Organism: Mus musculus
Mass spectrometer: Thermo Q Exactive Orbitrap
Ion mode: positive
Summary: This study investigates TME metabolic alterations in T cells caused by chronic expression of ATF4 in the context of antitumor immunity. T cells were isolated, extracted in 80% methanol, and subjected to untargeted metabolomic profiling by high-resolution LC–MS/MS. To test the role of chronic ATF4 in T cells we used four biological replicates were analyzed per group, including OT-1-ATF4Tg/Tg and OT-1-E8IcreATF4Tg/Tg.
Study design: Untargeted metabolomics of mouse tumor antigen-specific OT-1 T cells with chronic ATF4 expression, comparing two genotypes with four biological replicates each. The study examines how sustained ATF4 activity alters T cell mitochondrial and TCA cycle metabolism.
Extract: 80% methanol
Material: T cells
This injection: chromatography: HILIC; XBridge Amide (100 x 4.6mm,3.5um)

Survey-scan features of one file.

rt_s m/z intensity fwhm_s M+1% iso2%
584 170.032 1.7e5 15 - -
584 322.106 8.1e4 12 - -
584 149.993 5.6e4 19 - -
584 666.129 3.0e4 7 - -
584 130.142 1.9e4 14 - -
586 132.062 1.1e5 10 - -
586 118.083 8.7e4 40 - -
586 170.021 2.4e4 12 - -
588 131.082 2.3e5 20 - -
588 104.111 1.0e5 15 - -
588 90.058 8.7e4 15 - -
588 147.084 6.4e4 217 - -
588 273.217 4.9e4 8 - -
588 244.094 4.4e4 25 - -
588 90.051 4.4e4 14 - -
588 162.104 4.1e4 13 - -
588 325.967 3.8e4 7 - -
588 174.087 3.2e4 19 - -
588 188.091 2.6e4 15 - -
588 202.144 2.1e4 23 - -
588 216.097 2.1e4 30 - -
588 68.049 2.1e4 8 - -
588 240.134 1.7e4 13 - -
590 178.992 4.3e5 15 6 -
590 210.940 3.0e5 13 - -
590 156.102 2.7e5 15 - -
590 257.186 2.1e5 13 15 -
590 133.073 1.9e5 12 - -
590 187.107 1.5e5 10 - -
590 282.119 1.5e5 10 - -
590 175.107 9.0e4 66 - -
590 372.951 8.9e4 13 - -
590 263.146 7.3e4 10 - -
590 404.899 6.2e4 13 - -
590 196.965 5.1e4 13 - -
590 114.055 4.1e4 57 - -
590 220.019 3.1e4 12 - -
590 348.006 2.7e4 8 - -
590 220.118 2.6e4 7 - -
590 288.195 2.4e4 51 - -
